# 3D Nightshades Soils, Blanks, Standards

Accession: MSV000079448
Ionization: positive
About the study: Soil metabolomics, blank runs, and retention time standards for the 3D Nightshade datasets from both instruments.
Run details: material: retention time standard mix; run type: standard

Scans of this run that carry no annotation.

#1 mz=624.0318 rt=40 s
BEGIN PEAKS
[393.969,4]
[413.977,4]
[475.992,5]
[477.987,8]
[540.006,19]
[541.011,5]
[558.014,7]
[622.028,100]
END PEAKS

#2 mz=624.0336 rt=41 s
BEGIN PEAKS
[393.967,6]
[477.987,10]
[540.005,18]
[558.014,6]
[622.029,100]
END PEAKS

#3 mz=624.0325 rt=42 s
BEGIN PEAKS
[393.969,4]
[415.971,4]
[455.987,6]
[475.990,4]
[477.986,6]
[540.006,22]
[541.007,5]
[558.014,4]
[622.029,100]
[624.027,5]
END PEAKS

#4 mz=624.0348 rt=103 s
BEGIN PEAKS
[415.970,4]
[477.988,8]
[540.004,15]
[558.020,6]
[622.029,100]
END PEAKS

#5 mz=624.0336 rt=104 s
BEGIN PEAKS
[455.982,6]
[475.995,6]
[477.989,9]
[540.006,20]
[558.014,7]
[622.029,100]
[624.031,4]
END PEAKS

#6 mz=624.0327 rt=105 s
BEGIN PEAKS
[331.953,6]
[455.986,4]
[475.992,5]
[477.987,8]
[540.004,15]
[558.015,6]
[622.029,100]
END PEAKS

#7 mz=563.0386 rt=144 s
BEGIN PEAKS
[156.011,15]
[271.029,13]
[293.013,100]
[294.014,14]
[295.008,10]
[308.978,8]
[326.986,7]
[344.999,11]
[346.001,5]
[363.006,6]
END PEAKS

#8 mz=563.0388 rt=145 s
BEGIN PEAKS
[108.046,5]
[156.011,23]
[271.032,14]
[273.026,4]
[293.013,100]
[294.014,16]
[295.011,8]
[308.977,8]
[311.021,4]
[326.984,6]
[344.999,12]
[363.010,6]
END PEAKS

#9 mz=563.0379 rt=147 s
BEGIN PEAKS
[156.009,8]
[271.034,8]
[293.013,100]
[294.016,13]
[295.007,12]
[311.025,5]
[345.001,6]
[363.004,5]
END PEAKS

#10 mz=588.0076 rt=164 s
BEGIN PEAKS
[156.012,14]
[285.021,13]
[287.017,4]
[307.002,100]
[308.002,5]
[322.966,5]
[358.985,7]
[377.001,5]
END PEAKS

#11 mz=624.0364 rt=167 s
BEGIN PEAKS
[331.950,5]
[393.971,5]
[413.976,5]
[455.986,5]
[475.989,8]
[477.986,6]
[540.006,17]
[558.014,8]
[622.028,100]
END PEAKS

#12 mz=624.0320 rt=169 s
BEGIN PEAKS
[393.965,4]
[477.984,5]
[540.005,14]
[558.014,6]
[622.028,100]
END PEAKS

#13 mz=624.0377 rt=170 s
BEGIN PEAKS
[415.969,5]
[475.992,6]
[477.988,7]
[540.006,19]
[541.016,5]
[558.018,4]
[622.029,100]
[624.031,4]
END PEAKS

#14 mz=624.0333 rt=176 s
BEGIN PEAKS
[393.972,4]
[475.993,5]
[477.988,7]
[540.009,16]
[558.011,7]
[622.030,100]
END PEAKS

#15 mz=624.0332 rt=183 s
BEGIN PEAKS
[393.967,7]
[413.976,4]
[415.969,5]
[475.993,4]
[477.991,8]
[540.006,21]
[558.013,6]
[622.028,100]
[624.031,4]
END PEAKS

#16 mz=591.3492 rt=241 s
BEGIN PEAKS
[191.086,4]
[233.132,14]
[278.189,100]
[279.193,25]
END PEAKS

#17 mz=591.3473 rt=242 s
BEGIN PEAKS
[233.132,17]
[234.136,5]
[278.189,100]
[279.192,20]
[280.196,4]
END PEAKS

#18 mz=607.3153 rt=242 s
BEGIN PEAKS
[105.072,4]
[233.132,22]
[278.189,100]
[279.192,30]
END PEAKS

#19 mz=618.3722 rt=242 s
BEGIN PEAKS
[102.067,24]
[133.086,38]
[177.111,22]
[278.186,100]
[279.196,34]
[351.955,21]
[393.968,39]
[413.979,22]
[415.977,35]
[455.979,24]
[477.986,37]
[540.008,94]
[558.017,31]
END PEAKS

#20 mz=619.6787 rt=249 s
BEGIN PEAKS
[102.070,33]
[133.083,26]
[287.938,21]
[353.947,20]
[373.963,26]
[393.966,28]
[413.970,35]
[415.968,29]
[455.984,48]
[475.992,45]
[476.992,26]
[477.987,36]
[540.003,100]
[558.013,43]
END PEAKS

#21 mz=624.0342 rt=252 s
BEGIN PEAKS
[455.988,4]
[475.990,5]
[477.988,8]
[540.004,16]
[558.015,9]
[622.028,100]
END PEAKS

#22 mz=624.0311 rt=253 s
BEGIN PEAKS
[393.971,4]
[477.990,5]
[540.004,14]
[622.029,100]
END PEAKS

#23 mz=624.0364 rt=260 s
BEGIN PEAKS
[413.977,5]
[475.993,7]
[477.987,6]
[540.004,14]
[622.030,100]
END PEAKS

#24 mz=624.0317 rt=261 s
BEGIN PEAKS
[393.970,6]
[455.985,5]
[475.993,5]
[477.991,7]
[540.005,14]
[558.009,6]
[622.029,100]
[624.033,4]
END PEAKS

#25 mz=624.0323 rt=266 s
BEGIN PEAKS
[415.968,5]
[477.988,6]
[540.005,18]
[558.013,5]
[622.030,100]
END PEAKS

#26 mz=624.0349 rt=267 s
BEGIN PEAKS
[393.971,5]
[475.996,6]
[477.986,6]
[540.004,21]
[558.018,6]
[622.030,100]
[624.032,5]
END PEAKS

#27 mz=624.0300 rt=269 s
BEGIN PEAKS
[393.968,5]
[477.986,10]
[540.008,22]
[558.017,6]
[622.029,100]
END PEAKS

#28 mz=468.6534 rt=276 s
BEGIN PEAKS
[268.095,10]
[319.095,62]
[320.096,5]
[328.100,100]
[329.101,10]
[468.653,8]
END PEAKS

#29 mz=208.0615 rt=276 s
BEGIN PEAKS
[148.085,13]
[169.537,18]
[178.542,25]
[184.112,32]
[187.549,30]
[196.552,100]
[197.056,27]
[205.563,18]
END PEAKS

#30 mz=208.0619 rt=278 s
BEGIN PEAKS
[165.111,31]
[169.535,26]
[184.110,75]
[187.546,68]
[196.555,100]
[197.053,47]
END PEAKS

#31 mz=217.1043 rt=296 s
BEGIN PEAKS
[111.119,61]
[186.047,30]
[190.046,45]
[204.061,32]
[212.107,100]
[217.107,40]
END PEAKS

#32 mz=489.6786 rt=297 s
BEGIN PEAKS
[268.096,13]
[305.080,6]
[314.086,8]
[319.096,18]
[328.102,27]
[333.112,85]
[334.114,8]
[342.118,100]
[343.119,9]
[489.678,22]
END PEAKS

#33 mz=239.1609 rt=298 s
BEGIN PEAKS
[184.112,25]
[190.047,56]
[195.057,23]
[199.054,27]
[204.062,100]
[212.104,32]
[215.069,60]
END PEAKS

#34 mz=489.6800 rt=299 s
BEGIN PEAKS
[268.096,11]
[305.079,5]
[314.085,9]
[319.096,20]
[328.101,26]
[333.112,79]
[334.114,7]
[342.118,100]
[343.119,7]
[489.678,25]
END PEAKS

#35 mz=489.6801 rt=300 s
BEGIN PEAKS
[268.096,12]
[305.081,6]
[314.086,10]
[319.096,17]
[328.101,28]
[333.112,87]
[334.114,8]
[342.118,100]
[343.119,10]
[489.679,23]
END PEAKS

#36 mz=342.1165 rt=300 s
BEGIN PEAKS
[212.106,6]
[240.067,7]
[258.076,10]
[268.096,100]
[269.099,19]
[276.088,8]
[298.075,6]
[305.079,6]
[314.085,22]
[316.086,7]
[319.097,16]
[328.100,33]
[333.111,21]
[342.116,33]
END PEAKS

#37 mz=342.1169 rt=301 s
BEGIN PEAKS
[240.069,8]
[258.080,7]
[268.095,100]
[269.097,24]
[276.090,11]
[286.105,6]
[294.103,6]
[298.073,7]
[314.084,13]
[316.087,9]
[328.103,29]
[329.107,6]
[333.110,15]
[342.117,31]
END PEAKS

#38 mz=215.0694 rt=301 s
BEGIN PEAKS
[162.534,16]
[171.537,19]
[176.543,13]
[180.540,21]
[184.111,28]
[189.546,100]
[194.554,28]
[201.060,10]
[203.561,75]
[212.107,18]
END PEAKS

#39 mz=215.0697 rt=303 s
BEGIN PEAKS
[162.089,50]
[184.110,35]
[190.051,69]
[204.068,100]
[212.108,74]
[213.110,37]
END PEAKS

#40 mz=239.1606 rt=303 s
BEGIN PEAKS
[177.043,53]
[190.047,86]
[195.058,100]
[204.065,72]
[212.107,66]
[215.076,67]
[239.162,77]
END PEAKS

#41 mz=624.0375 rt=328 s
BEGIN PEAKS
[393.976,5]
[475.992,5]
[477.986,7]
[540.005,14]
[558.017,7]
[622.030,100]
[624.032,5]
END PEAKS

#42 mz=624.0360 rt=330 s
BEGIN PEAKS
[331.952,4]
[393.969,9]
[413.974,5]
[415.969,6]
[455.990,5]
[475.994,8]
[477.990,6]
[540.003,17]
[558.012,9]
[622.028,100]
END PEAKS

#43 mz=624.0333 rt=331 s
BEGIN PEAKS
[393.969,6]
[475.993,7]
[477.987,7]
[540.008,21]
[558.016,6]
[622.029,100]
END PEAKS

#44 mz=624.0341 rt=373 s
BEGIN PEAKS
[289.940,5]
[393.966,4]
[415.969,4]
[455.989,5]
[475.991,5]
[477.984,7]
[540.004,18]
[558.017,6]
[622.029,100]
END PEAKS

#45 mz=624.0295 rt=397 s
BEGIN PEAKS
[475.986,4]
[477.991,7]
[540.005,15]
[558.012,6]
[622.028,100]
[624.033,4]
END PEAKS

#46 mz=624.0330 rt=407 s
BEGIN PEAKS
[413.974,5]
[475.995,6]
[477.988,7]
[540.008,16]
[541.009,4]
[622.030,100]
[624.031,7]
END PEAKS

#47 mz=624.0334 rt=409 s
BEGIN PEAKS
[455.985,7]
[475.994,6]
[477.992,8]
[540.005,21]
[558.012,9]
[622.029,100]
[624.031,4]
END PEAKS

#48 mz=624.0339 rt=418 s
BEGIN PEAKS
[393.974,5]
[455.989,5]
[475.991,5]
[477.989,6]
[540.008,15]
[558.014,6]
[622.029,100]
[624.036,5]
END PEAKS
